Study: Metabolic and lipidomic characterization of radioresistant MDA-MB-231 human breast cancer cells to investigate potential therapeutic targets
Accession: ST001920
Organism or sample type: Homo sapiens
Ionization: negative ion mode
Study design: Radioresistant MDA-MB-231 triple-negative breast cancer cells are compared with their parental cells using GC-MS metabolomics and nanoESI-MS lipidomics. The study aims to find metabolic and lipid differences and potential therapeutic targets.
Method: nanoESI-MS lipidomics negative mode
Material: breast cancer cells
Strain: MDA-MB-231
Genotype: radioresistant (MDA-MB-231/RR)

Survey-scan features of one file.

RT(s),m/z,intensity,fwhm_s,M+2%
58,557.0,5.9e3,8,-
58,633.0,3.7e3,6,-
58,888.5,2.9e3,6,-
58,605.1,2.6e3,10,-
58,609.6,4.9e3,4,-
58,537.9,4.7e3,3,-
58,819.5,3.9e3,4,-
58,832.5,3.2e3,7,-
58,510.5,2.9e3,3,-
58,1059.5,2.6e3,2,-
58,613.8,4.7e3,5,-
58,550.2,4.6e3,10,-
58,761.9,3.9e3,3,-
58,613.5,3.6e3,3,-
58,750.7,3.4e3,6,-
58,757.8,3.3e3,2,-
58,745.6,2.9e3,6,-
58,600.4,2.7e3,1,-
58,578.7,2.6e3,3,-
59,718.6,6.1e3,7,-
59,887.7,5.6e3,6,-
59,759.1,4.6e3,4,-
59,617.2,3.3e3,3,-
59,579.9,3.0e3,2,-
59,550.7,2.8e3,5,-
59,606.1,2.8e3,4,-
59,618.1,2.8e3,4,-
59,578.1,5.8e3,8,-
59,576.1,4.4e3,7,-
59,575.9,3.9e3,3,-
59,774.6,3.4e3,11,-
59,605.1,3.0e3,12,-
59,1063.8,2.9e3,4,-
59,1061.1,2.8e3,5,-
59,534.4,4.7e3,3,-
59,819.4,4.3e3,3,-
59,582.8,6.9e3,6,-
59,509.1,5.5e3,7,-
59,632.2,3.9e3,8,-
59,588.9,3.9e3,13,-
59,719.8,3.1e3,1,-
59,804.5,2.5e3,7,-
59,808.9,4.3e3,4,-
59,616.8,3.3e3,6,-
59,532.8,2.6e3,4,-
59,787.8,7.0e3,1,-
59,807.0,4.5e3,2,-
59,758.1,4.4e3,9,-
60,818.5,5.4e3,9,-
60,551.3,4.2e3,6,-
60,590.0,3.9e3,5,-
60,721.7,2.8e3,1,-
60,748.6,5.8e3,4,-
60,539.1,5.7e3,8,-
60,558.4,4.5e3,2,-
60,635.0,3.0e3,9,-
60,508.7,3.3e3,3,-
60,1042.6,2.8e3,7,-
60,861.6,2.7e3,2,-
60,807.3,6.6e3,3,-
60,567.1,5.5e3,13,-
60,583.7,4.9e3,1,-
60,614.2,4.5e3,3,-
60,818.7,3.2e3,3,-
60,561.5,6.2e3,2,-
60,613.0,5.1e3,6,-
60,560.3,4.7e3,7,-
60,1041.1,3.6e3,23,-
60,599.4,2.7e3,3,-
60,509.6,2.6e3,1,-
60,582.3,6.3e3,6,-
60,581.3,3.8e3,19,-
60,806.2,3.1e3,3,-
60,806.2,4.3e3,16,-
60,722.6,3.9e3,7,-
60,1062.3,2.7e3,2,-
60,624.1,2.6e3,6,-
61,807.9,6.5e3,2,-
61,789.3,6.3e3,9,-
61,836.8,2.9e3,4,-
61,1067.1,2.8e3,2,-
61,576.9,2.7e3,6,-
61,865.5,2.6e3,8,-
61,610.7,6.7e3,11,-
61,539.3,5.3e3,1,-
61,835.8,3.3e3,2,-
61,844.5,2.7e3,3,-
61,568.1,6.1e3,9,-
61,511.0,4.1e3,3,-
61,790.7,3.8e3,6,-
61,606.2,3.7e3,7,-
61,591.0,3.3e3,12,-
61,831.3,3.2e3,2,-
61,533.0,2.6e3,7,-
61,812.6,2.6e3,3,-
61,761.0,5.5e3,3,-
61,600.0,4.0e3,7,-
61,809.8,3.7e3,11,-
61,750.5,3.6e3,8,-
61,560.5,3.6e3,2,-
